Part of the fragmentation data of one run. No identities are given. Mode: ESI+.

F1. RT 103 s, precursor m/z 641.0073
#mz;INTENSITY
432.941;0.038
518.013;0.052
519.992;0.040
541.985;0.036
581.949;0.037
582.016;0.119
601.880;0.063
602.025;1.000
602.902;0.047
603.017;0.121
622.019;0.036

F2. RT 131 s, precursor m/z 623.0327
#mz;INTENSITY
125.993;0.033
247.933;0.035
269.937;0.042
289.938;0.069
290.924;0.051
291.939;0.052
329.956;0.037
331.952;0.114
351.960;0.075
353.953;0.044
373.961;0.041
393.969;0.193
395.964;0.048
413.975;0.145
415.974;0.145
416.962;0.035
455.987;0.196
457.980;0.055
475.994;0.238
477.989;0.388
478.984;0.046
540.004;1.000
541.011;0.126
558.017;0.329
559.014;0.048
623.031;0.945

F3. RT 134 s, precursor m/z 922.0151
#mz;INTENSITY
177.012;0.041
208.095;0.046
301.113;0.046
302.148;0.049
554.862;0.043
922.016;1.000

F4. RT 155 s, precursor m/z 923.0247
#mz;INTENSITY
186.017;0.041
225.999;0.038
301.074;1.000
302.033;0.076
302.074;0.174
303.071;0.079
351.047;0.039
380.039;0.039
678.964;0.042
789.968;0.050
857.063;0.038
923.013;0.120

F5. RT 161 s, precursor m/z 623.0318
#mz;INTENSITY
125.994;0.041
204.976;0.035
245.938;0.045
267.941;0.040
269.939;0.044
287.949;0.054
289.945;0.071
290.930;0.054
291.938;0.061
309.952;0.038
311.948;0.036
329.953;0.047
331.955;0.101
333.945;0.042
349.964;0.038
351.959;0.092
352.943;0.037
353.957;0.048
354.940;0.035
371.967;0.034
373.963;0.058
393.972;0.261
395.968;0.058
413.973;0.167
415.971;0.144
455.985;0.172
457.983;0.089
475.992;0.282
476.989;0.043
477.989;0.438
478.986;0.059
540.006;1.000
541.011;0.141
558.016;0.354
559.018;0.052
623.032;0.888

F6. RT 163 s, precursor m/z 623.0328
#mz;INTENSITY
125.993;0.043
269.937;0.042
287.948;0.063
289.943;0.075
290.928;0.044
291.938;0.049
292.927;0.034
311.950;0.037
329.955;0.040
331.952;0.150
333.949;0.039
349.966;0.042
351.960;0.117
352.954;0.040
353.956;0.050
354.942;0.033
373.965;0.063
393.970;0.237
395.962;0.059
411.980;0.033
413.975;0.172
415.971;0.154
416.959;0.033
455.987;0.185
457.982;0.064
475.995;0.241
477.987;0.381
478.985;0.054
494.003;0.033
540.006;1.000
541.010;0.120
558.015;0.339
559.025;0.038
623.032;0.898

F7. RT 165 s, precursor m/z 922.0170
#mz;INTENSITY
301.032;0.133
301.076;0.390
301.136;0.045
302.075;0.104
371.169;0.058
576.259;0.050
922.019;1.000

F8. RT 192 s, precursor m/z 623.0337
#mz;INTENSITY
125.994;0.034
248.987;0.033
267.941;0.034
269.936;0.040
287.949;0.042
289.946;0.064
290.927;0.047
291.937;0.052
309.949;0.034
311.948;0.036
331.949;0.112
333.949;0.063
349.966;0.041
351.959;0.091
352.948;0.039
353.953;0.056
373.965;0.046
391.975;0.041
393.971;0.184
395.968;0.043
411.984;0.037
413.978;0.155
415.972;0.128
455.986;0.190
457.980;0.053
475.995;0.198
477.991;0.392
478.985;0.047
540.008;1.000
541.008;0.136
558.018;0.370
559.017;0.033
602.025;0.034
623.031;0.916

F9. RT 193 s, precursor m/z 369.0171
#mz;INTENSITY
121.104;0.475
175.013;0.706
184.070;0.932
222.939;0.486
250.946;0.486
253.084;0.622
268.897;0.571
297.992;0.655
307.992;0.593
313.098;0.458
317.086;0.644
331.962;1.000
339.003;0.554
339.217;0.644
357.223;0.582

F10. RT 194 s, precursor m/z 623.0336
#mz;INTENSITY
125.994;0.050
269.938;0.046
287.942;0.048
289.942;0.069
290.926;0.050
291.939;0.061
311.947;0.041
329.962;0.044
331.955;0.134
333.948;0.046
351.957;0.064
352.949;0.039
353.955;0.057
371.968;0.038
391.979;0.046
393.969;0.206
395.972;0.055
413.977;0.151
415.971;0.137
416.966;0.040
455.986;0.169
457.983;0.099
475.995;0.233
477.990;0.408
478.993;0.057
540.005;0.980
541.009;0.132
558.018;0.300
559.025;0.046
623.032;1.000

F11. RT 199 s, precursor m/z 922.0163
#mz;INTENSITY
167.018;0.064
223.022;0.054
250.943;0.080
301.102;0.053
301.144;0.100
324.895;0.056
476.999;0.053
552.203;0.058
581.518;0.053
586.740;0.068
593.763;0.063
622.007;0.057
622.047;0.068
669.169;0.053
683.030;0.064
747.021;0.059
773.710;0.057
789.984;0.076
800.655;0.054
801.432;0.056
810.188;0.067
922.004;1.000

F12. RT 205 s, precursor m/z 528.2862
#mz;INTENSITY
126.023;0.280
128.073;0.321
157.105;0.120
208.062;0.310
209.134;0.251
213.165;0.117
223.153;0.104
255.207;0.151
267.176;0.114
291.175;0.130
303.223;0.128
305.191;0.181
321.225;0.141
323.239;0.182
324.245;0.107
333.224;0.235
339.237;0.160
349.226;0.158
350.208;0.112
351.235;0.361
367.230;0.129
369.240;0.124
382.213;0.102
385.244;0.110
412.249;0.134
412.320;1.000
413.318;0.312
430.328;0.532
431.339;0.197
458.229;0.110
494.265;0.119
510.236;0.216
510.287;0.733
511.224;0.104
511.275;0.157
511.307;0.207

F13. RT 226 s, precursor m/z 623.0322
#mz;INTENSITY
287.948;0.047
289.945;0.069
290.928;0.050
291.939;0.040
329.957;0.042
331.954;0.126
351.961;0.076
352.945;0.036
353.955;0.066
373.966;0.036
393.969;0.222
395.968;0.051
413.975;0.154
415.972;0.136
455.989;0.219
457.982;0.064
475.993;0.252
477.989;0.372
478.986;0.058
540.006;0.943
541.010;0.118
558.016;0.353
559.023;0.043
623.032;1.000

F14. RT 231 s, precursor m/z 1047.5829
#mz;INTENSITY
208.064;0.055
301.250;0.037
335.237;0.132
337.252;0.122
460.251;0.374
461.256;0.092
462.266;0.852
463.268;0.257
464.270;0.090
478.193;0.059
478.261;0.489
479.265;0.173
480.277;0.669
481.278;0.204
482.278;0.053
496.269;0.376
497.273;0.131
498.285;0.497
499.292;0.147
500.281;0.050
512.262;0.060
514.281;0.459
515.281;0.121
516.297;0.810
517.300;0.253
518.301;0.074
520.271;0.050
530.283;0.061
532.292;1.000
533.296;0.266
534.292;0.078
536.266;0.037
538.279;0.178
539.289;0.083
540.286;0.036
1047.587;0.047

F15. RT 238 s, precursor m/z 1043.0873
#mz;INTENSITY
337.251;0.022
462.165;0.019
462.266;0.299
463.270;0.075
464.272;0.023
480.213;0.037
480.274;0.305
481.279;0.129
482.285;0.028
498.180;0.019
498.288;0.380
499.243;0.031
499.293;0.110
500.280;0.042
502.263;0.016
514.281;0.020
516.090;0.016
516.299;1.000
517.165;0.018
517.302;0.302
518.301;0.114
519.303;0.021
520.268;0.101
521.273;0.026
532.288;0.036
538.185;0.053
538.278;0.802
539.284;0.236
540.287;0.085
541.289;0.027
906.565;0.016
1031.603;0.287
1032.597;0.185
1033.588;0.104
1034.576;0.031
1034.617;0.030

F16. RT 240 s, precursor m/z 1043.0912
#mz;INTENSITY
337.242;0.023
462.267;0.245
463.267;0.059
464.256;0.025
480.278;0.352
481.279;0.103
482.278;0.032
498.179;0.022
498.287;0.312
499.292;0.120
500.292;0.035
502.260;0.016
514.268;0.020
516.141;0.025
516.300;1.000
517.189;0.019
517.302;0.312
518.298;0.122
519.298;0.016
520.269;0.119
521.276;0.034
522.268;0.018
530.274;0.014
532.288;0.033
538.113;0.014
538.279;0.836
539.285;0.247
540.275;0.096
541.260;0.016
1031.595;0.310
1032.475;0.031
1032.596;0.170
1033.458;0.020
1033.593;0.085
1034.597;0.032
1035.580;0.020

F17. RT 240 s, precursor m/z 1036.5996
#mz;INTENSITY
126.024;0.017
208.064;0.040
319.242;0.026
320.245;0.013
337.251;0.208
338.255;0.120
339.259;0.023
355.263;0.033
356.267;0.019
462.266;1.000
463.269;0.790
464.267;0.335
465.268;0.076
466.273;0.013
480.276;0.727
481.280;0.594
482.278;0.265
483.281;0.061
498.287;0.527
499.290;0.442
500.288;0.198
501.289;0.050
516.297;0.840
517.300;0.732
518.299;0.360
519.301;0.085
520.301;0.015
1031.593;0.016
1032.595;0.137
1033.598;0.116
1034.596;0.046

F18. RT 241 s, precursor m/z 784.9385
#mz;INTENSITY
148.007;0.044
208.067;0.044
227.145;0.018
319.229;0.019
319.248;0.017
337.252;0.180
338.258;0.032
355.261;0.024
395.249;0.033
396.259;0.019
413.266;0.032
462.267;0.626
463.269;0.247
464.263;0.066
465.275;0.020
480.273;0.335
481.281;0.101
482.279;0.031
484.254;0.022
498.289;0.187
499.284;0.062
502.172;0.019
502.248;0.089
503.261;0.041
516.297;0.259
517.307;0.083
518.303;0.039
520.273;0.244
521.270;0.086
522.278;0.029
538.122;0.022
538.281;1.000
539.193;0.039
539.282;0.323
540.282;0.081
541.278;0.020

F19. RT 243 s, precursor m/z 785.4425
#mz;INTENSITY
126.025;0.019
148.005;0.062
208.065;0.055
227.136;0.017
319.240;0.029
337.254;0.160
338.256;0.060
395.243;0.016
395.263;0.021
413.258;0.028
431.269;0.021
462.267;0.752
463.267;0.228
464.256;0.054
480.277;0.362
481.274;0.104
482.281;0.030
484.241;0.016
485.253;0.018
498.286;0.241
499.228;0.022
499.285;0.083
500.282;0.016
502.255;0.107
503.256;0.032
516.298;0.263
517.296;0.063
518.305;0.041
520.270;0.298
521.272;0.088
522.271;0.022
523.270;0.020
538.281;1.000
539.282;0.256
540.286;0.101
541.274;0.030

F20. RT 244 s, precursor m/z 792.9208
#mz;INTENSITY
208.061;0.027
319.247;0.035
337.253;0.264
338.261;0.062
355.267;0.031
366.175;0.028
395.269;0.024
444.249;0.024
462.268;1.000
463.177;0.031
463.218;0.076
463.270;0.261
464.267;0.067
465.248;0.027
480.276;0.425
481.250;0.090
481.287;0.169
482.289;0.027
498.291;0.245
499.284;0.107
500.186;0.060
500.227;0.083
501.210;0.030
516.302;0.267
517.153;0.026
517.312;0.064
518.213;0.044
518.306;0.058
520.273;0.037
536.244;0.029
538.226;0.046
538.281;0.108
540.204;0.025
554.222;0.029
560.261;0.082
561.287;0.029

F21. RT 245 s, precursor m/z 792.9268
#mz;INTENSITY
126.023;0.034
208.065;0.087
209.053;0.026
228.149;0.033
239.177;0.026
319.240;0.048
337.251;0.258
338.244;0.051
352.152;0.034
353.236;0.026
354.171;0.026
355.262;0.079
356.281;0.033
366.194;0.025
462.165;0.050
462.267;1.000
463.214;0.064
463.272;0.219
464.273;0.081
480.195;0.075
480.272;0.553
481.282;0.166
482.279;0.044
498.289;0.412
499.302;0.111
500.211;0.195
500.290;0.041
501.222;0.034
516.292;0.351
517.306;0.081
518.218;0.062
518.293;0.047
536.228;0.036
538.277;0.112
560.266;0.087
561.262;0.029

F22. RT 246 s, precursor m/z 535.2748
#mz;INTENSITY
126.022;0.064
148.006;0.387
159.115;0.038
199.147;0.041
208.066;0.182
213.165;0.037
227.145;0.092
227.179;0.037
230.030;0.039
319.245;0.159
320.240;0.058
335.240;0.050
337.249;0.522
338.256;0.158
355.267;0.052
359.229;0.054
377.249;0.063
395.257;0.187
413.272;0.073
431.272;0.101
462.266;1.000
463.267;0.245
464.266;0.123
465.273;0.037
480.279;0.319
481.276;0.099
484.162;0.047
484.248;0.302
498.288;0.083
499.301;0.044
500.211;0.138
502.260;0.443
518.127;0.041
518.225;0.108
519.227;0.053
520.268;0.305

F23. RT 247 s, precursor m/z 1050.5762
#mz;INTENSITY
148.006;0.035
337.252;0.135
338.248;0.066
355.262;0.049
373.283;0.032
395.260;0.029
413.261;0.027
462.267;0.719
463.269;0.254
464.274;0.057
480.277;0.395
481.282;0.177
482.266;0.059
484.250;0.041
498.287;0.343
499.224;0.037
499.287;0.098
500.206;0.086
500.289;0.027
502.266;0.093
516.219;0.050
516.298;0.531
517.305;0.144
518.299;0.049
520.172;0.027
520.269;0.260
521.273;0.052
532.309;0.029
538.279;1.000
539.282;0.233
540.292;0.041
560.272;0.033
1016.524;0.027
1031.600;0.031
1032.623;0.025
1033.516;0.031

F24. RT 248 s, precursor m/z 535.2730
#mz;INTENSITY
126.022;0.088
148.005;0.496
199.146;0.041
208.063;0.166
209.134;0.057
213.165;0.047
223.152;0.052
227.141;0.120
227.181;0.040
319.242;0.169
337.253;0.726
338.253;0.151
355.264;0.097
359.237;0.053
377.244;0.051
395.256;0.217
413.230;0.052
413.269;0.135
431.277;0.187
462.265;1.000
463.272;0.262
464.270;0.085
480.276;0.286
481.282;0.083
482.287;0.047
484.245;0.512
498.289;0.103
500.215;0.171
501.196;0.044
502.180;0.082
502.259;0.594
516.295;0.042
518.226;0.112
519.232;0.056
520.268;0.304
521.261;0.057

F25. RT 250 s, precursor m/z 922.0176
#mz;INTENSITY
255.159;0.035
319.214;0.040
337.248;0.039
338.267;0.061
378.214;0.035
388.274;0.035
404.281;0.048
462.151;0.031
462.258;0.150
463.273;0.071
480.263;0.085
481.235;0.031
498.275;0.060
516.267;0.050
516.307;0.031
677.998;0.036
789.992;0.031
922.014;1.000

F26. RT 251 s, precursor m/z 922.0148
#mz;INTENSITY
214.134;0.038
227.143;0.044
337.244;0.129
388.298;0.039
462.223;0.108
462.271;0.265
463.255;0.095
480.225;0.048
480.264;0.082
481.270;0.053
498.286;0.145
516.284;0.088
677.977;0.067
789.988;0.071
922.016;1.000

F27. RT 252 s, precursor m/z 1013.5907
#mz;INTENSITY
126.026;0.021
208.069;0.024
209.066;0.019
227.140;0.017
319.217;0.025
319.249;0.018
320.245;0.020
337.183;0.013
337.253;0.211
338.252;0.075
353.248;0.011
355.258;0.042
356.267;0.013
373.275;0.012
460.271;0.013
462.265;1.000
463.269;0.312
464.217;0.026
464.264;0.068
479.297;0.013
480.124;0.019
480.277;0.650
481.234;0.048
481.276;0.142
482.280;0.044
483.274;0.017
498.286;0.593
499.201;0.017
499.288;0.159
500.292;0.077
501.283;0.020
516.168;0.012
516.221;0.030
516.301;0.389
517.297;0.118
518.300;0.052

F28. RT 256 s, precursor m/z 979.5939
#mz;INTENSITY
126.024;0.010
208.065;0.044
227.180;0.012
319.241;0.035
336.245;0.011
337.251;0.237
338.255;0.054
353.249;0.016
355.263;0.033
428.282;0.026
446.285;0.069
447.285;0.015
462.267;1.000
463.269;0.311
464.283;0.113
465.290;0.032
480.276;0.619
481.280;0.183
482.277;0.051
498.286;0.359
499.293;0.112
500.294;0.027
516.297;0.433
517.301;0.124
518.304;0.029
979.607;0.010

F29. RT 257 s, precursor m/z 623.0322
#mz;INTENSITY
125.995;0.037
269.937;0.045
287.949;0.038
289.939;0.063
290.927;0.047
291.942;0.042
329.956;0.053
331.953;0.098
351.960;0.088
353.955;0.046
373.966;0.041
393.969;0.217
413.975;0.159
415.970;0.133
455.987;0.192
457.983;0.061
475.994;0.226
477.990;0.389
478.991;0.049
540.006;1.000
541.008;0.132
558.018;0.325
559.021;0.042
623.031;0.905

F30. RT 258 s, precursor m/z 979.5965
#mz;INTENSITY
208.063;0.060
227.102;0.027
255.213;0.020
319.225;0.018
337.253;0.223
338.240;0.060
352.171;0.019
353.252;0.020
354.249;0.018
355.262;0.062
371.256;0.021
428.282;0.029
446.287;0.082
447.298;0.024
462.146;0.047
462.268;1.000
463.131;0.024
463.266;0.303
464.269;0.116
464.298;0.136
465.249;0.027
465.321;0.017
466.314;0.017
480.276;0.645
481.275;0.179
482.286;0.101
498.184;0.026
498.223;0.052
498.284;0.368
499.198;0.021
499.288;0.141
500.289;0.035
516.296;0.432
517.247;0.029
517.302;0.104
518.307;0.051

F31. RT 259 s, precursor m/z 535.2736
#mz;INTENSITY
126.025;0.089
148.005;0.668
159.118;0.038
208.066;0.237
209.133;0.064
225.165;0.041
227.145;0.097
227.183;0.042
309.249;0.046
319.238;0.134
320.243;0.043
337.251;0.594
338.255;0.142
355.259;0.101
359.235;0.065
377.245;0.072
395.255;0.329
413.265;0.129
431.278;0.165
462.268;1.000
463.268;0.381
464.267;0.104
480.281;0.291
481.278;0.098
482.278;0.046
484.249;0.513
485.242;0.056
498.290;0.103
500.215;0.160
501.220;0.053
502.258;0.491
503.265;0.056
516.300;0.041
518.217;0.131
520.270;0.388
521.279;0.036

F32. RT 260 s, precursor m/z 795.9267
#mz;INTENSITY
126.024;0.050
148.008;0.035
208.063;0.087
319.239;0.063
337.250;0.187
338.239;0.053
338.259;0.067
462.266;1.000
463.268;0.298
464.271;0.095
465.267;0.033
480.159;0.041
480.281;0.361
481.278;0.214
482.273;0.046
498.287;0.309
499.289;0.109
500.214;0.084
500.302;0.033
501.211;0.038
502.200;0.042
502.242;0.041
516.303;0.277
517.298;0.172
518.198;0.043
518.293;0.051
520.250;0.054
520.282;0.114
521.272;0.038
522.241;0.031
538.276;0.306
539.285;0.107
540.284;0.043
560.262;0.304
561.264;0.135
562.261;0.057

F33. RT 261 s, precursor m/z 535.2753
#mz;INTENSITY
126.024;0.109
148.005;0.757
159.122;0.048
208.066;0.150
209.134;0.048
213.168;0.061
227.138;0.099
227.183;0.060
241.158;0.043
319.241;0.206
337.252;0.693
338.258;0.170
352.158;0.045
355.264;0.084
359.236;0.052
377.249;0.063
395.258;0.401
413.265;0.156
431.279;0.183
462.156;0.048
462.268;1.000
463.270;0.450
464.264;0.101
480.272;0.249
481.282;0.111
484.250;0.613
485.252;0.099
498.275;0.057
498.298;0.063
500.215;0.179
502.259;0.631
503.270;0.054
516.296;0.051
518.221;0.139
520.275;0.461
521.273;0.045

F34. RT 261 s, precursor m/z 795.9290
#mz;INTENSITY
208.066;0.079
227.141;0.035
319.230;0.066
337.251;0.314
338.242;0.073
413.259;0.053
462.265;1.000
463.271;0.384
464.268;0.120
465.262;0.028
480.277;0.711
481.282;0.232
482.260;0.063
483.263;0.035
498.212;0.041
498.287;0.365
499.289;0.102
500.212;0.139
500.285;0.059
501.219;0.066
502.260;0.089
516.199;0.042
516.300;0.407
517.260;0.050
517.300;0.112
518.228;0.049
518.303;0.044
520.228;0.087
520.267;0.204
521.260;0.083
536.241;0.032
538.280;0.616
539.278;0.142
540.298;0.037
560.257;0.419
561.268;0.118

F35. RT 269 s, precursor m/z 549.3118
#mz;INTENSITY
95.090;0.122
109.106;0.140
125.101;0.088
131.091;0.101
141.094;0.324
143.106;0.100
145.102;0.110
148.007;0.095
149.132;0.118
159.107;0.180
161.133;0.112
184.074;0.769
199.147;0.097
201.167;0.122
213.165;0.141
215.174;0.128
227.184;0.138
239.057;0.485
253.198;0.219
255.213;0.228
256.205;0.091
269.186;0.089
273.222;0.114
281.228;0.090
283.237;0.115
295.244;0.096
307.238;0.097
339.265;0.158
361.285;0.136
367.304;0.095
379.300;0.347
397.311;0.652
398.314;0.265
415.318;1.000
416.320;0.270
433.328;0.188

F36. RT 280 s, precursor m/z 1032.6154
#mz;INTENSITY
339.266;0.028
464.282;1.000
465.284;0.312
466.282;0.088
467.286;0.019
482.292;0.249
483.297;0.069
484.294;0.026
500.303;0.269
501.305;0.088
502.302;0.026
522.284;0.018
952.652;0.014

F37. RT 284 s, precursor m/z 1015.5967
#mz;INTENSITY
208.064;0.047
337.254;0.122
338.255;0.034
339.267;0.049
354.174;0.017
355.264;0.022
397.265;0.017
462.266;0.702
463.269;0.202
464.281;1.000
465.285;0.326
466.284;0.100
467.287;0.016
480.277;0.457
481.282;0.126
482.288;0.277
483.297;0.079
484.285;0.017
486.265;0.030
498.287;0.290
499.290;0.068
500.298;0.261
501.298;0.078
502.299;0.027
504.274;0.064
505.276;0.045
516.296;0.423
517.217;0.018
517.304;0.094
518.302;0.041
522.287;0.213
523.227;0.016
523.294;0.090
524.279;0.030
538.265;0.016
965.508;0.030

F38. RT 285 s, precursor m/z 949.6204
#mz;INTENSITY
126.023;0.013
158.083;0.010
201.167;0.011
215.178;0.023
243.212;0.011
321.258;0.029
339.268;0.116
340.270;0.031
354.178;0.013
414.299;1.000
415.302;0.271
416.308;0.051
432.308;0.346
433.310;0.089
434.320;0.017
464.281;0.999
465.284;0.319
466.285;0.086
467.280;0.019
482.293;0.160
483.292;0.035
484.296;0.016
500.302;0.102
501.309;0.043
502.301;0.012
622.023;0.024

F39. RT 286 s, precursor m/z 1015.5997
#mz;INTENSITY
208.064;0.041
337.255;0.175
338.257;0.032
339.267;0.058
355.263;0.033
397.273;0.033
414.304;0.031
462.266;0.930
463.196;0.030
463.269;0.270
464.280;1.000
465.286;0.309
466.282;0.102
480.276;0.645
481.281;0.204
482.291;0.266
483.287;0.083
486.259;0.023
498.288;0.438
499.290;0.100
500.204;0.026
500.299;0.292
501.301;0.081
502.307;0.033
504.277;0.074
505.278;0.023
514.288;0.025
516.297;0.657
517.300;0.158
518.236;0.022
518.292;0.061
522.287;0.274
523.286;0.075
524.284;0.032
538.272;0.026
1015.595;0.022

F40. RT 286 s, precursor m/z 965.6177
#mz;INTENSITY
209.134;0.036
319.243;0.064
337.248;0.150
338.251;0.046
339.277;0.051
412.195;0.040
412.283;0.585
413.232;0.031
413.286;0.241
414.304;0.180
415.306;0.036
430.291;0.553
431.289;0.120
432.306;0.057
448.303;0.141
449.308;0.060
462.263;0.233
463.264;0.030
464.283;1.000
465.212;0.049
465.284;0.237
466.308;0.190
467.304;0.038
467.331;0.049
480.277;0.075
481.278;0.038
482.291;0.203
483.307;0.038
498.291;0.076
500.306;0.161
501.303;0.063
502.293;0.043
503.292;0.028
504.259;0.033
516.296;0.090
522.285;0.057

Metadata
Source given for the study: animalia
MS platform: maXis
Preparation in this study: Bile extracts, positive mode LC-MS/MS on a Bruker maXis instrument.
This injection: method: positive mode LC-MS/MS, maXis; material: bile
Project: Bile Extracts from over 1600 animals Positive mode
